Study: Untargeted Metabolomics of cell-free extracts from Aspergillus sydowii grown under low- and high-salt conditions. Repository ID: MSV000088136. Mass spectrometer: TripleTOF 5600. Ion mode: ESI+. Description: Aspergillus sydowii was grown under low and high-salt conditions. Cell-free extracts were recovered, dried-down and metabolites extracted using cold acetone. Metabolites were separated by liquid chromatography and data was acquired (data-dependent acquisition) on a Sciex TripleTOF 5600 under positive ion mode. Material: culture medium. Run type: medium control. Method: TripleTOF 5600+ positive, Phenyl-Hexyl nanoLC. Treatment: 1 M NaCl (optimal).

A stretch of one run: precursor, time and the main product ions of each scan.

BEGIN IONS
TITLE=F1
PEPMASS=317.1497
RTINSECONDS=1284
151.098 219
189.130 559
229.162 120
253.201 126
259.177 223
271.185 147
271.217 359
271.268 999
299.184 703
299.215 446
END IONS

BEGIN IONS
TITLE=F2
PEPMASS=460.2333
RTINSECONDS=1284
119.085 999
129.053 58
135.079 101
309.128 77
443.206 865
460.237 140
END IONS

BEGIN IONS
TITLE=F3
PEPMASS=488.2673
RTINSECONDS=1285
119.085 999
309.124 140
403.093 80
443.172 84
443.189 42
443.217 965
470.358 86
END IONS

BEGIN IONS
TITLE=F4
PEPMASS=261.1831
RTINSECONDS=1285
57.073 67
135.082 899
218.144 129
220.162 127
261.187 999
END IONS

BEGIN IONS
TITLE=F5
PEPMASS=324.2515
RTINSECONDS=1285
149.017 184
194.071 487
235.166 231
236.168 999
261.205 364
283.107 379
306.160 743
306.195 395
307.169 527
324.247 812
END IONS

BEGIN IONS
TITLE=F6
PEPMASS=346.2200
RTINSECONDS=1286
55.021 43
113.060 999
258.173 75
273.141 58
288.211 79
328.168 84
328.209 106
346.217 896
END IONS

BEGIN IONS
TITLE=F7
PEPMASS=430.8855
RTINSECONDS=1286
98.986 604
208.954 999
210.951 338
318.923 344
318.939 59
320.921 621
326.967 78
343.026 49
343.221 55
413.074 128
END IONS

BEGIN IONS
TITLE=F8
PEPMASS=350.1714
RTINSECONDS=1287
123.118 31
124.113 90
136.053 686
218.131 39
256.156 143
350.175 999
END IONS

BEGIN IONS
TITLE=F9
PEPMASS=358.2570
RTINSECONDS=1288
126.125 108
159.067 18
168.173 140
182.191 166
183.198 30
200.198 113
311.189 33
317.187 46
322.271 17
358.259 999
END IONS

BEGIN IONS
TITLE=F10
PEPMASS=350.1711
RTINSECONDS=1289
123.119 27
124.112 86
136.053 661
162.067 32
218.132 33
256.154 125
350.175 999
END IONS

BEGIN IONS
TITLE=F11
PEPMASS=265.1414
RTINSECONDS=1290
149.024 120
217.142 999
219.157 812
245.173 243
247.189 155
END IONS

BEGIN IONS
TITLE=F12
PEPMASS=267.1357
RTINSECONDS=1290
147.078 116
189.091 131
207.176 397
219.142 999
221.093 130
221.154 960
247.167 195
247.186 114
249.127 642
249.186 222
END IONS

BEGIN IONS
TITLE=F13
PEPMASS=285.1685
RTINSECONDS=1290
121.013 298
203.092 835
219.088 54
267.191 34
285.169 999
END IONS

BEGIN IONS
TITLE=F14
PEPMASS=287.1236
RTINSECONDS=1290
111.116 45
121.009 19
122.018 28
123.009 55
199.145 30
199.162 60
204.099 15
205.084 43
205.097 156
287.127 999
END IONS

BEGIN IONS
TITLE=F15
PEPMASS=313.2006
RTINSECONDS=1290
121.013 23
149.043 106
171.103 18
187.103 23
223.064 21
231.122 353
235.162 17
277.225 20
295.221 47
313.202 999
END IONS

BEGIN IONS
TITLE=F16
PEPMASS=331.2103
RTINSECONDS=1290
99.045 169
193.084 41
231.124 169
313.203 999
END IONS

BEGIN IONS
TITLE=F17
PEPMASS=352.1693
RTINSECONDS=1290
124.113 85
136.054 35
138.050 575
164.064 30
220.126 40
256.156 118
352.172 999
END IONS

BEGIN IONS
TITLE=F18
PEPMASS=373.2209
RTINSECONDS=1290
73.049 55
121.015 67
203.092 261
267.005 128
268.998 466
285.170 618
285.201 43
315.208 50
357.070 999
END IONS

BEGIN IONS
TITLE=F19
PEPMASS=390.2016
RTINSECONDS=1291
60.058 999
133.082 281
177.110 324
223.054 327
301.146 591
302.136 888
344.248 406
349.098 364
357.054 322
372.252 610
END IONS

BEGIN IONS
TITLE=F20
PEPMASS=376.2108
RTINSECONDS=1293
121.068 306
217.080 307
316.204 123
323.027 999
335.042 381
335.221 636
358.131 131
360.055 264
376.209 135
END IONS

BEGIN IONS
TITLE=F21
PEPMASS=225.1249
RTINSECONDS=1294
105.068 999
123.005 285
165.165 116
179.061 159
183.105 129
183.958 142
189.170 131
207.174 178
209.033 371
225.127 835
END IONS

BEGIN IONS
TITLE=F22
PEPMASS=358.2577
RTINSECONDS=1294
159.062 19
168.175 233
182.191 183
200.200 123
298.215 13
358.257 999
END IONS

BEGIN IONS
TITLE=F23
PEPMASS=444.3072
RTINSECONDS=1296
101.097 56
143.013 42
199.073 557
209.111 43
277.215 58
299.163 983
315.178 100
315.192 79
399.252 999
427.308 110
END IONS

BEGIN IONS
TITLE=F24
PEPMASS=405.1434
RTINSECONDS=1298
105.070 357
113.060 321
114.063 123
141.091 999
142.094 571
199.135 45
200.137 63
258.183 53
323.021 66
388.240 79
END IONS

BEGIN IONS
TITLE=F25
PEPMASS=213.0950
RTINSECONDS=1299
110.975 90
125.985 124
141.073 380
148.064 78
169.021 92
177.087 592
177.168 85
195.076 89
195.173 188
213.096 999
END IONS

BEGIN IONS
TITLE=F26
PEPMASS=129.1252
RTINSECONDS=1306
55.061 127
57.071 86
59.054 88
69.072 536
71.055 96
73.065 173
83.086 214
85.101 135
111.081 112
111.118 999
END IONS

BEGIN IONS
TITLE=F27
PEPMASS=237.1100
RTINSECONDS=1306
209.117 40
217.141 818
219.157 999
237.112 141
END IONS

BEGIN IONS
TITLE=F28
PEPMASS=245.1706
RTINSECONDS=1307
157.036 44
157.059 24
157.113 26
157.997 24
183.179 21
187.129 24
199.072 24
199.147 18
217.140 29
245.172 999
END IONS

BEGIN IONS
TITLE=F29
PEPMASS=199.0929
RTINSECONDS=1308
69.072 226
71.053 62
111.044 191
111.117 999
129.031 45
151.034 44
157.061 73
157.974 86
158.069 90
199.094 156
END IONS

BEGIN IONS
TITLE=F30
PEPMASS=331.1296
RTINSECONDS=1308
99.043 64
113.061 122
176.984 67
271.120 65
285.184 114
290.121 86
313.044 60
313.199 101
313.217 94
331.134 999
END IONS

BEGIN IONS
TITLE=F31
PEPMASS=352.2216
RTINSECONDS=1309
60.057 999
138.049 205
311.204 494
335.218 64
352.217 394
END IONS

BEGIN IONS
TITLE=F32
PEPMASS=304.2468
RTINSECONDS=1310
111.117 236
199.155 351
202.093 212
248.191 314
259.051 321
263.048 242
286.184 253
286.205 421
287.116 253
304.248 999
END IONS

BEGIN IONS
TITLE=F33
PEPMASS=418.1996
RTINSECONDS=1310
228.132 48
259.165 51
305.237 156
312.161 529
331.101 76
333.110 153
333.135 48
357.069 60
377.214 41
418.199 999
END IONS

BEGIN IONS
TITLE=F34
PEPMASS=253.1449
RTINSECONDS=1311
127.039 116
141.054 62
175.112 240
183.064 62
197.116 289
217.196 84
235.155 114
235.207 111
236.175 67
253.146 999
END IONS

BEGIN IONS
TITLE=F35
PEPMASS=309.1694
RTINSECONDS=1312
161.096 999
175.113 47
203.106 529
219.142 174
220.158 40
221.116 74
221.155 210
247.176 42
267.198 107
291.193 45
END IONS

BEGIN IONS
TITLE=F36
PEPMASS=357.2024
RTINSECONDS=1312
115.037 95
255.131 94
299.164 999
END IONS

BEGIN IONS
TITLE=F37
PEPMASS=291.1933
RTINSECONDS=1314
161.096 112
203.057 18
203.107 164
217.156 13
245.092 21
245.227 13
255.211 38
273.188 79
273.219 87
291.193 999
END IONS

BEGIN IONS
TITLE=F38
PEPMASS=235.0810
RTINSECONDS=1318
105.034 199
151.056 107
160.992 321
163.077 173
175.150 188
179.105 287
191.180 162
217.197 999
233.137 105
235.082 180
END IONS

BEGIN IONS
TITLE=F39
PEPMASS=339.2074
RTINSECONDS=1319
227.084 185
251.205 50
283.148 999
321.228 44
339.209 443
END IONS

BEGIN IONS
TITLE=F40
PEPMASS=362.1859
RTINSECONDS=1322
105.035 334
160.990 154
163.075 948
164.077 999
165.078 876
202.125 86
226.115 114
232.073 115
301.104 289
344.212 84
END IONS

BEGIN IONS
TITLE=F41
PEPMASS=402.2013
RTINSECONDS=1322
60.058 999
105.031 74
124.118 54
314.220 43
328.269 219
356.080 91
361.205 69
366.135 46
402.196 49
END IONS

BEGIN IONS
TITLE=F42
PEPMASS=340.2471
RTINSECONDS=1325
221.110 231
221.126 385
267.149 72
277.183 255
284.149 111
323.226 999
END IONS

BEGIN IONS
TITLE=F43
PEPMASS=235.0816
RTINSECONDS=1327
105.034 163
123.045 110
160.992 246
175.150 135
177.163 134
179.107 184
191.056 93
191.179 124
217.197 999
235.080 140
END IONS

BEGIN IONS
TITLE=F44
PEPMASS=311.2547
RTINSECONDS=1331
221.083 23
255.154 34
257.192 17
265.215 16
275.203 34
293.209 328
311.257 999
END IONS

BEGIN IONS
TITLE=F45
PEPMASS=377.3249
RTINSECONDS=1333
71.086 107
85.101 114
89.060 198
127.143 73
133.086 227
195.125 652
297.237 383
297.253 290
359.219 103
377.323 999
END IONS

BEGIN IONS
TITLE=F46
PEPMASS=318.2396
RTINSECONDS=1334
105.039 63
113.061 130
164.962 157
172.106 54
190.132 84
264.119 66
273.187 999
274.056 253
END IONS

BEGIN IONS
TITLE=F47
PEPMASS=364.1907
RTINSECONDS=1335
123.116 124
124.110 161
136.052 999
218.059 98
261.046 107
261.065 87
262.043 188
270.173 252
279.040 97
323.200 193
END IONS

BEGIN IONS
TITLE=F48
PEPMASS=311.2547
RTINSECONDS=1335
149.022 36
221.087 29
223.132 25
247.202 42
255.153 89
257.190 24
265.214 47
275.200 85
293.212 342
311.256 999
END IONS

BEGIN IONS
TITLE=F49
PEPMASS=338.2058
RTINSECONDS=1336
60.059 999
60.089 43
202.110 312
282.178 138
303.191 95
320.078 98
321.189 197
321.247 147
END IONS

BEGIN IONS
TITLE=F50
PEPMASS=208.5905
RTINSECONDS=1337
57.071 449
123.008 149
160.046 263
163.008 257
188.084 368
204.969 192
204.983 999
204.997 192
END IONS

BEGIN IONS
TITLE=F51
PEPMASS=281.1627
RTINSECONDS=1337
149.022 650
150.027 964
151.028 999
206.086 66
207.089 147
265.028 55
END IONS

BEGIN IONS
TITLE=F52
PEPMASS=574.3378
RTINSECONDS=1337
149.023 999
205.086 611
279.159 222
301.137 40
END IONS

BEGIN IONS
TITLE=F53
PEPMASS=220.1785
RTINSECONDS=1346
178.960 15
204.146 20
205.159 361
220.180 999
END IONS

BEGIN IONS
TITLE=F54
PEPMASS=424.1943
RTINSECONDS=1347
249.017 130
255.083 756
278.016 157
306.090 103
336.137 108
337.105 108
377.195 999
379.104 137
379.178 92
424.199 829
END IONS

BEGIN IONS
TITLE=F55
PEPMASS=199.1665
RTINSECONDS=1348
69.071 423
71.055 119
111.041 418
111.118 999
141.045 42
153.092 65
157.064 166
157.972 89
199.165 905
END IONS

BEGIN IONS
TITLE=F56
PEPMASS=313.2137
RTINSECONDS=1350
91.056 579
149.023 999
205.091 128
277.210 67
295.211 43
295.232 55
296.167 43
313.215 659
END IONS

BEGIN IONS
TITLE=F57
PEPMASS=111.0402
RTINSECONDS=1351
55.022 48
55.060 98
57.072 121
69.072 999
69.085 160
83.999 137
93.072 93
END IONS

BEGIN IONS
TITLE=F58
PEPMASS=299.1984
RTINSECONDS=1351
130.937 118
186.999 175
211.144 143
255.171 125
257.241 268
263.248 191
281.049 99
282.065 82
283.049 999
299.194 382
END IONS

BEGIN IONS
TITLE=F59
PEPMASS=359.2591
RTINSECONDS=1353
145.104 88
197.139 103
229.218 242
263.180 111
267.183 90
271.263 956
301.142 999
313.184 170
323.015 608
359.254 745
END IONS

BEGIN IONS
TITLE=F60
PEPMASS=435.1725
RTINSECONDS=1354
91.055 44
119.086 999
120.088 85
157.082 45
435.177 366
END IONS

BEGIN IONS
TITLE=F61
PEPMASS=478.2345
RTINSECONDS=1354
119.085 620
299.106 59
433.179 999
478.236 156
END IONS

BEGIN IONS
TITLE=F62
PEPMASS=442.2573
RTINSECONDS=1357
119.085 999
135.088 59
159.116 64
247.130 73
263.137 134
340.185 51
355.128 87
397.178 55
397.207 402
424.229 76
END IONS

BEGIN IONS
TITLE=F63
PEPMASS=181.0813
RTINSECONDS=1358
98.976 380
107.049 999
124.962 95
135.057 108
135.079 120
135.109 181
139.999 331
149.060 451
152.056 302
181.081 486
END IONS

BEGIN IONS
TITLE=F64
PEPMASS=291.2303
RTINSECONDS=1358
192.183 157
199.144 213
203.051 215
203.146 430
215.180 166
229.200 229
255.213 181
273.142 686
273.232 999
273.257 187
END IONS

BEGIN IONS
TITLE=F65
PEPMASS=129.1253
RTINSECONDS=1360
57.071 54
69.072 181
71.088 49
85.104 66
88.079 90
98.970 135
100.959 48
111.083 94
111.117 444
129.129 999
END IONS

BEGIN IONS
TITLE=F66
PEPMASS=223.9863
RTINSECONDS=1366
137.963 275
138.973 187
141.935 107
150.029 52
178.062 57
182.961 999
182.984 60
200.970 50
208.032 469
223.988 90
END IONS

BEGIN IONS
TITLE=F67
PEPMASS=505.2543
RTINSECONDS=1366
119.087 999
133.064 728
185.100 587
400.977 590
400.993 422
459.284 474
459.305 947
460.183 632
460.209 632
505.260 710
END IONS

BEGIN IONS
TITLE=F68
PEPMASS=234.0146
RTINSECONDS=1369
129.129 93
142.940 108
146.974 99
158.972 289
187.991 88
188.012 166
188.983 999
192.979 175
206.097 98
217.107 304
END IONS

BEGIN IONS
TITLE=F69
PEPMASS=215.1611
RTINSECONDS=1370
98.975 156
109.101 358
127.112 999
129.001 97
145.123 108
157.019 159
157.033 303
169.131 116
175.043 108
215.165 606
END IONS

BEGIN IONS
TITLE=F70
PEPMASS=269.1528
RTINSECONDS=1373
105.070 427
187.150 167
195.093 126
207.031 326
213.092 145
223.065 433
223.119 122
227.105 143
241.156 183
269.152 999
END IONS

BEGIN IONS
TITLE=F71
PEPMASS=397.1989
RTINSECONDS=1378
119.085 160
133.065 283
135.081 385
171.121 91
199.113 98
207.102 700
263.128 480
309.202 114
351.146 114
397.197 999
END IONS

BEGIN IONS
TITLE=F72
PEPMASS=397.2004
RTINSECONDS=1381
101.024 162
119.085 230
133.064 367
135.080 770
149.094 173
157.099 128
161.097 162
207.101 999
263.127 722
397.197 623
END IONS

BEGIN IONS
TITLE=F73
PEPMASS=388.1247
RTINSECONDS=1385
258.256 41
267.001 212
281.051 43
347.166 41
355.071 999
371.104 278
END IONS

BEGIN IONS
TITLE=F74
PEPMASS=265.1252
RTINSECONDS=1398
149.022 140
173.013 111
175.112 129
217.141 999
219.046 172
219.157 964
225.050 132
245.172 275
247.188 207
265.124 244
END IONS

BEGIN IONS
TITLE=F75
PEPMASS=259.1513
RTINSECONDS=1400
59.051 207
129.020 596
129.055 167
135.109 155
171.138 244
175.113 365
185.079 635
185.126 163
189.128 999
213.088 130
END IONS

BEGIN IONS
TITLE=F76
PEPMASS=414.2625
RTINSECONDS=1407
119.086 768
135.083 53
235.132 48
369.209 999
373.166 76
END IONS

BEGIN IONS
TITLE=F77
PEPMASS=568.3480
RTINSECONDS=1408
124.113 53
138.127 40
195.139 46
256.155 97
270.173 150
281.175 61
354.229 844
568.350 999
END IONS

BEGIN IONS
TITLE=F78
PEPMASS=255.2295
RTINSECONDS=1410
83.089 209
149.133 198
153.126 234
163.067 207
167.107 227
173.009 311
199.158 248
219.210 670
237.180 208
237.223 999
END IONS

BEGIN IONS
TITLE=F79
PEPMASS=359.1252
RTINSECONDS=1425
172.118 156
202.100 42
207.101 43
229.217 252
271.263 903
301.141 367
323.020 999
341.133 55
341.316 65
359.127 920
END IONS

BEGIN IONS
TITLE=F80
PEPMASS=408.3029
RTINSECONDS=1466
81.019 176
164.104 89
206.117 75
221.178 436
250.179 999
266.159 85
266.185 175
406.286 105
END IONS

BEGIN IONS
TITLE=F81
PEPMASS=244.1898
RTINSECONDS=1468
157.037 260
163.152 389
181.158 90
198.122 206
198.139 103
203.063 130
208.170 475
209.150 185
226.185 999
227.168 165
END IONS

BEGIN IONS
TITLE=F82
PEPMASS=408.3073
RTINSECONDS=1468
81.021 240
164.110 152
178.123 222
192.138 181
221.178 313
250.180 999
266.170 220
362.300 113
362.320 215
406.295 311
END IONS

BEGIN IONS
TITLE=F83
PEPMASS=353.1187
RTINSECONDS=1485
116.054 268
172.117 999
204.088 357
END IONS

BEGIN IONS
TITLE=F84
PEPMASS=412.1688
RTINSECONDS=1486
60.057 999
116.057 91
172.115 122
204.087 72
279.208 113
279.224 162
313.161 45
371.160 909
376.334 49
END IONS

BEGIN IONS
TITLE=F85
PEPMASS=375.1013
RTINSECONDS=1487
116.055 58
171.015 270
172.115 250
227.078 895
269.996 50
270.995 158
357.060 47
359.070 499
375.105 999
END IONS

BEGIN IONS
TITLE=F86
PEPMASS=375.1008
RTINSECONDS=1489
116.054 61
171.014 340
172.115 168
227.078 999
268.999 126
270.998 131
271.016 45
359.065 720
END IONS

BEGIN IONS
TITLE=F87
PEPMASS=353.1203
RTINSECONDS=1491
116.054 285
172.116 999
204.089 398
END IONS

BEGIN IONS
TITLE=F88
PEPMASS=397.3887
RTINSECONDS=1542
60.057 999
303.303 119
309.196 80
321.312 205
329.232 124
329.251 207
338.336 818
338.358 210
339.344 126
339.365 84
END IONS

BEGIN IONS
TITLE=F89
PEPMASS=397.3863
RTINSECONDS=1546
60.058 332
303.307 186
304.304 79
315.159 144
321.316 192
329.253 123
338.343 999
339.353 363
END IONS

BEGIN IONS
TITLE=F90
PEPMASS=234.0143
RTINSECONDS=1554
111.116 160
146.972 188
158.973 364
160.957 174
188.015 306
188.986 999
192.983 170
199.172 214
217.109 421
217.185 202
END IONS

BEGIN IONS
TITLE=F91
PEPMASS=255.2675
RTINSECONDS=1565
57.073 56
69.072 117
83.087 137
97.105 78
162.985 63
173.133 75
233.776 53
237.152 133
237.231 61
255.267 999
END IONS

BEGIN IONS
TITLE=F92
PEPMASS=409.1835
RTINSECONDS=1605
116.053 195
172.116 999
204.089 280
END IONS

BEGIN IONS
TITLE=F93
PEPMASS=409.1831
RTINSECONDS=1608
116.054 197
172.116 999
204.089 277
END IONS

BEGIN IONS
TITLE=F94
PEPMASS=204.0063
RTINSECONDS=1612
130.072 329
145.970 261
158.005 317
158.158 362
158.972 999
158.987 272
162.098 138
162.975 598
186.089 98
204.005 463
END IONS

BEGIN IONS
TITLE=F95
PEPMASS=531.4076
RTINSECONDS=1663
71.087 116
85.102 91
97.100 100
105.000 721
111.118 122
123.011 139
273.189 208
291.202 193
345.214 993
531.403 999
END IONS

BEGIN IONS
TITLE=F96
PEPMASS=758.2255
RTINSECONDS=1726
147.065 119
221.083 261
281.052 999
326.972 103
341.018 605
355.070 261
415.038 308
429.092 279
503.100 73
503.119 88
END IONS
